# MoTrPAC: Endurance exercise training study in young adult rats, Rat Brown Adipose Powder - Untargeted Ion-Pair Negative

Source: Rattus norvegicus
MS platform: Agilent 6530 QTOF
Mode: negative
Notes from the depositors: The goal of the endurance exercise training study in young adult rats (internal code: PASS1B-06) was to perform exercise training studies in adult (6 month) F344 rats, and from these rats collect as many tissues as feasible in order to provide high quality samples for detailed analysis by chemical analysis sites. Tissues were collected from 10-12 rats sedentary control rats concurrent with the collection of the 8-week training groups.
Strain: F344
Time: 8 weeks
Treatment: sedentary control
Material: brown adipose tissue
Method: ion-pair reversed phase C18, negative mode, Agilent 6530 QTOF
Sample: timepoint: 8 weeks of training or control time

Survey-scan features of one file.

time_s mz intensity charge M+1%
20 310.203 1.7e4 1 21
59 116.929 1.2e4 - -
63 1188.991 1.4e4 - -
64 976.930 3.0e4 - -
64 487.019 1.1e4 - -
65 59.016 7.1e4 - -
65 844.983 7.0e4 - -
65 764.980 3.1e4 1 22
65 666.004 2.4e4 - -
65 667.000 2.3e4 - -
65 763.984 2.3e4 - -
65 1041.947 1.5e4 - -
65 405.011 1.4e4 - -
66 141.021 3.6e5 1 5
66 598.968 2.0e5 - -
66 418.984 1.8e5 - -
66 696.949 1.7e5 - -
66 500.989 1.5e5 1 14
66 614.943 1.4e5 - -
66 794.928 1.2e5 - -
66 434.958 9.4e4 - -
66 860.958 9.3e4 1 22
66 156.996 6.8e4 - -
66 974.912 6.3e4 - -
66 630.917 5.3e4 - -
66 698.947 5.2e4 1 18
66 600.969 5.1e4 1 16
66 780.952 4.7e4 - -
66 616.943 4.5e4 - -
66 239.000 4.4e4 - -
66 878.933 4.3e4 1 19
66 682.972 4.2e4 1 18
66 990.887 3.8e4 - -
66 1138.923 3.6e4 - -
66 976.912 3.3e4 - -
66 960.937 3.2e4 - -
66 728.897 3.0e4 - -
66 1122.947 3.0e4 - -
66 908.881 2.8e4 - -
66 779.956 2.8e4 - -
66 584.995 2.8e4 - -
66 420.984 2.7e4 - -
66 812.901 2.6e4 - -
66 1058.918 2.6e4 - -
66 632.917 2.2e4 - -
66 992.887 2.0e4 - -
66 517.967 2.0e4 - -
66 944.973 1.9e4 - -
66 959.941 1.8e4 - -
66 1140.924 1.8e4 - -
66 1057.920 1.7e4 - -
66 943.966 1.6e4 - -
66 826.877 1.6e4 - -
66 730.896 1.5e4 - -
66 910.881 1.5e4 - -
66 893.911 1.5e4 - -
66 323.004 1.4e4 - -
66 322.008 1.3e4 - -
66 338.978 1.3e4 - -
66 548.912 1.2e4 - -
68 779.071 3.0e4 - -
68 697.066 2.8e4 - -
68 861.076 2.6e4 - -
68 877.050 2.3e4 - -
68 795.047 2.0e4 - -
68 959.054 1.9e4 - -
68 404.013 1.9e4 - -
68 943.080 1.8e4 - -
68 975.029 1.5e4 - -
68 1057.032 1.4e4 - -
68 1041.057 1.4e4 - -
70 239.116 8.4e4 - -
72 217.003 1.6e4 - -
73 220.119 9.0e4 1 12
73 146.082 4.2e4 - -
74 145.062 1.1e5 - -
74 316.117 7.4e4 1 11
74 179.056 4.9e4 1 8
74 214.049 3.4e4 - -
74 242.080 3.4e4 1 7
74 285.113 3.1e4 - -
74 104.035 2.5e4 - -
74 477.222 2.1e4 - -
74 331.128 2.0e4 - -
74 239.077 1.8e4 1 7
74 131.046 1.8e4 - -
74 306.167 1.7e4 - -
74 799.318 1.4e4 - -
74 361.138 1.4e4 - -
74 325.126 1.2e4 1 17
75 381.110 2.2e5 1 14
75 410.127 8.4e4 1 19
75 792.245 3.6e4 - -
75 402.165 3.4e4 - -
75 667.230 3.3e4 - -
75 542.216 2.4e4 - -
75 917.259 2.2e4 - -
76 631.139 9.5e4 - -
76 756.153 8.5e4 - -
76 881.167 6.9e4 - -
76 1006.181 5.4e4 - -
76 1131.196 5.3e4 - -
76 506.123 5.0e4 - -
76 660.156 3.1e4 1 23
76 589.092 2.1e4 - -
76 883.164 2.0e4 1 29
76 839.121 2.0e4 - -
76 758.151 1.9e4 - -
76 633.137 1.8e4 - -
76 964.136 1.7e4 - -
76 1042.273 1.5e4 - -
76 714.107 1.2e4 - -
77 124.008 4.6e5 1 3
77 499.051 1.4e5 1 13
77 749.080 8.6e4 1 20
77 874.095 7.9e4 1 28
77 624.066 7.5e4 1 19
77 79.958 4.1e4 - -
77 374.037 1.3e4 - -
78 249.022 2.0e5 1 8
78 505.106 9.3e4 - -
78 630.121 9.2e4 - -
78 755.135 5.3e4 - -
78 880.150 4.9e4 - -
78 637.191 4.4e4 - -
78 887.220 3.7e4 - -
78 762.207 3.2e4 - -
78 364.092 1.8e4 1 16
79 636.176 7.9e4 - -
79 511.162 6.4e4 1 19
79 387.166 3.3e4 1 16
79 892.260 3.0e4 1 64
79 380.092 2.7e4 - -
79 761.190 2.5e4 - -
79 643.250 1.9e4 1 24
79 898.315 1.8e4 - -
79 905.386 1.7e4 1 35
80 779.356 1.2e5 1 30
80 648.286 2.7e4 - -
80 386.147 2.2e4 - -
80 517.217 1.9e4 - -
80 773.301 1.9e4 - -
80 427.128 1.8e4 - -
80 310.127 1.8e4 1 14
80 392.202 1.3e4 - -
80 649.300 1.2e4 1 35
81 88.042 9.6e4 1 5
81 130.063 9.0e4 - -
81 367.107 5.5e4 - -
81 595.318 3.9e4 - -
81 851.401 3.0e4 1 42
81 452.140 2.0e4 1 21
81 589.263 1.7e4 - -
81 397.117 1.7e4 - -
81 857.455 1.6e4 - -
81 464.248 1.5e4 - -
81 366.110 1.3e4 - -
83 125.019 3.0e4 - -
83 228.082 3.0e4 1 9
83 457.170 2.1e4 - -
83 353.097 1.4e4 - -
84 173.094 1.6e4 - -
85 242.080 1.9e4 - -
85 255.111 1.7e4 - -
85 369.101 1.7e4 1 19
86 140.013 4.3e4 - -
86 116.073 3.4e4 1 9
86 78.960 1.4e4 - -
98 303.013 1.2e4 1 20
105 111.020 1.7e4 1 10
109 306.033 1.5e4 1 17
109 388.036 1.3e4 1 19
110 148.044 1.9e4 1 10
110 226.083 1.7e4 1 14
110 230.047 1.5e4 - -
113 141.017 2.1e4 1 6
115 980.017 3.0e5 1 22
115 1037.931 8.9e4 1 33
115 982.992 2.7e4 1 21
115 1051.946 1.3e4 - -
122 217.003 4.1e4 - -
122 234.976 2.4e4 - -
122 135.031 1.4e4 - -
122 374.993 1.3e4 1 16
123 299.006 2.0e4 - -
123 381.009 1.8e4 - -
123 463.013 1.4e4 - -
124 398.982 1.2e4 - -
131 180.066 4.2e4 1 11
132 333.143 1.5e4 1 22
133 283.164 1.3e4 1 16
136 151.026 4.8e4 1 8
140 370.079 1.6e4 - -
142 212.091 2.3e4 1 10
142 288.077 2.2e4 1 14
142 447.172 1.3e4 - -
143 374.157 5.0e4 1 15
143 283.164 4.1e4 1 16
143 130.088 3.8e4 - -
143 436.243 2.5e4 1 21
143 359.150 2.2e4 1 16
143 289.184 2.1e4 1 9
143 365.169 2.0e4 1 14
143 430.223 1.9e4 1 20
143 441.153 1.8e4 1 21
143 518.246 1.5e4 1 23
143 512.227 1.5e4 1 21
143 589.319 1.3e4 1 20
143 380.177 1.1e4 1 13
145 243.062 6.9e4 1 12
145 396.139 1.3e4 1 19
145 294.096 1.2e4 - -
145 99.926 1.2e4 - -
146 116.929 1.2e5 - -
146 130.944 1.8e4 - -
147 117.929 1.7e4 - -
148 452.083 1.2e4 - -
149 359.003 1.3e4 1 21
150 325.065 1.2e4 1 16
152 299.006 1.6e4 1 12
152 381.009 1.4e4 1 16
155 474.968 1.2e4 1 15
194 216.854 1.2e4 - -
220 267.073 3.0e4 1 15
225 183.971 1.5e4 1 13
226 146.046 4.5e4 - -
226 315.081 3.5e4 1 13
226 245.971 1.6e4 1 16
226 331.046 1.5e4 1 15
232 116.929 3.9e4 1 15
233 267.073 2.6e4 1 15
243 980.017 1.4e5 1 22
243 1037.931 4.5e4 1 32
245 299.006 1.1e4 1 17
246 217.003 2.4e4 - -
252 158.939 1.4e4 - -
260 132.030 1.3e4 - -
264 266.946 1.2e4 - -
265 167.021 3.2e4 1 6
266 183.016 1.8e4 1 8
267 165.005 1.3e4 - -
283 164.072 1.5e4 - -
297 141.017 1.1e4 - -
300 547.121 4.3e4 1 25
300 487.100 3.3e4 1 20
300 605.036 1.3e4 1 32
312 425.081 3.2e4 1 43
320 445.053 7.6e4 1 17
323 217.003 2.4e4 - -
323 234.976 1.8e4 - -
324 333.059 3.7e4 1 10
332 249.978 1.3e4 - -
334 291.989 1.8e4 - -
334 388.979 1.2e4 - -
335 273.038 1.4e5 1 8
335 547.083 5.6e4 1 16
335 372.964 3.6e4 1 20
335 569.065 1.5e4 - -
335 355.041 1.5e4 1 11
338 158.939 2.5e4 - -
342 435.959 1.7e4 - -
342 132.923 1.2e4 - -
343 173.009 4.2e4 1 7
343 116.929 3.1e4 1 12
343 511.027 2.8e4 1 22
343 142.999 2.1e4 - -
343 129.019 1.3e4 - -
343 347.025 1.3e4 1 11
343 496.025 1.2e4 1 23
344 134.047 1.1e5 - -
344 326.110 7.5e4 1 16
344 440.106 6.6e4 1 23
344 266.089 3.9e4 1 14
344 439.043 3.0e4 1 22
344 586.097 2.1e4 1 33
344 533.186 1.4e4 1 25
344 493.017 1.4e4 1 25
345 382.030 1.7e4 1 19
352 130.944 1.3e4 1 16
353 59.015 2.7e4 - -
353 310.204 2.3e4 1 19
353 234.977 1.1e4 - -
356 245.045 6.1e4 1 8
356 465.971 1.2e4 1 28
357 639.767 4.1e4 - -
357 191.021 3.3e4 1 8
357 298.025 2.9e4 - -
357 541.790 2.6e4 - -
357 443.814 1.7e4 1 19
357 147.031 1.5e4 - -
357 129.020 1.2e4 - -
357 582.069 1.2e4 - -
357 209.031 1.2e4 - -
358 96.971 1.2e5 - -
358 194.948 1.2e5 - -
358 176.937 6.0e4 - -
358 292.924 4.0e4 - -
358 78.960 3.7e4 - -
358 412.883 2.3e4 - -
358 390.901 2.3e4 - -
358 526.825 1.7e4 - -
358 624.802 1.7e4 - -
359 314.906 2.7e4 - -
360 216.930 1.5e4 - -
363 532.841 1.4e4 - -
364 134.895 1.7e5 - -
364 136.892 5.5e4 - -
364 135.895 2.0e4 - -
367 399.948 1.3e4 1 33
371 955.972 3.2e5 1 20
371 980.016 9.4e4 1 20
373 70.947 1.4e4 - -
377 519.053 4.0e5 1 13
377 259.023 1.8e5 1 8
377 801.064 5.8e4 1 23
377 541.034 4.2e4 1 14
377 1061.093 3.4e4 1 27
377 779.082 2.7e4 1 21
377 356.999 2.1e4 1 8
377 96.970 2.1e4 - -
377 639.011 1.6e4 1 15
377 1083.075 1.4e4 1 28
377 823.046 1.3e4 1 29
383 89.025 5.2e4 1 5
384 1010.027 1.2e4 1 26
386 307.035 2.2e4 - -
387 201.038 3.1e4 1 7
388 371.036 2.2e4 1 13
388 419.048 1.5e4 1 14
389 234.976 1.6e4 - -
390 247.013 1.5e4 1 10
390 329.016 1.3e4 1 11
392 229.012 1.3e4 - -
393 217.003 2.7e4 - -
395 289.033 1.9e4 - -
396 259.022 8.8e4 1 9
396 519.053 5.2e4 1 15
396 525.073 3.0e4 1 9
396 265.042 2.7e4 - -
396 378.981 1.5e4 1 11
397 541.034 2.2e4 1 14
397 358.948 2.0e4 1 19
397 341.025 1.3e4 1 13
397 356.997 1.1e4 - -
398 96.970 2.6e4 - -
399 285.086 1.5e4 1 13
399 485.093 1.5e4 1 25
400 203.082 4.9e4 1 15
400 116.929 3.0e4 - -
400 130.944 1.4e4 - -
400 361.071 1.4e4 1 23
400 141.017 1.3e4 - -
400 299.006 1.3e4 - -
403 453.018 1.8e4 - -
403 350.978 1.7e4 1 11
404 431.036 7.4e4 1 12
404 462.977 2.0e4 1 12
405 558.998 2.1e4 1 13
405 625.032 1.9e4 1 20
405 440.990 1.9e4 - -
405 797.046 1.2e4 - -
405 268.977 1.2e4 - -
406 343.021 1.1e6 1 7
406 171.007 5.0e5 1 4
406 537.016 1.5e5 1 11
406 365.002 1.1e5 1 8
406 709.030 6.6e4 1 14
406 78.960 6.4e4 - -
406 903.026 3.8e4 1 19
406 515.034 3.6e4 1 13
406 270.932 3.0e4 1 13
406 731.012 2.4e4 1 17
406 1091.005 2.2e4 1 31
406 472.063 2.2e4 1 15
406 552.983 1.8e4 1 11
406 1097.021 1.7e4 1 24
406 897.008 1.6e4 1 21
406 398.941 1.4e4 1 11
406 570.954 1.4e4 1 15
406 724.995 1.3e4 1 16
406 918.992 1.2e4 1 22
407 253.010 1.7e4 1 9
409 330.973 2.0e4 1 10
409 485.015 1.4e4 - -
410 297.036 6.5e4 1 8
410 103.040 3.2e4 - -
410 417.048 1.8e4 1 15
410 491.031 1.7e4 1 15
411 229.069 2.1e4 - -
411 423.064 2.1e4 - -
411 261.029 1.3e4 - -
413 478.090 1.8e4 1 19
413 500.072 1.4e4 1 14
414 306.077 9.8e4 1 16
414 80.917 5.0e4 - -
414 78.919 4.1e4 - -
414 300.048 3.5e4 1 11
414 328.058 2.2e4 1 16
416 166.018 3.0e4 - -
416 423.028 1.1e4 1 20
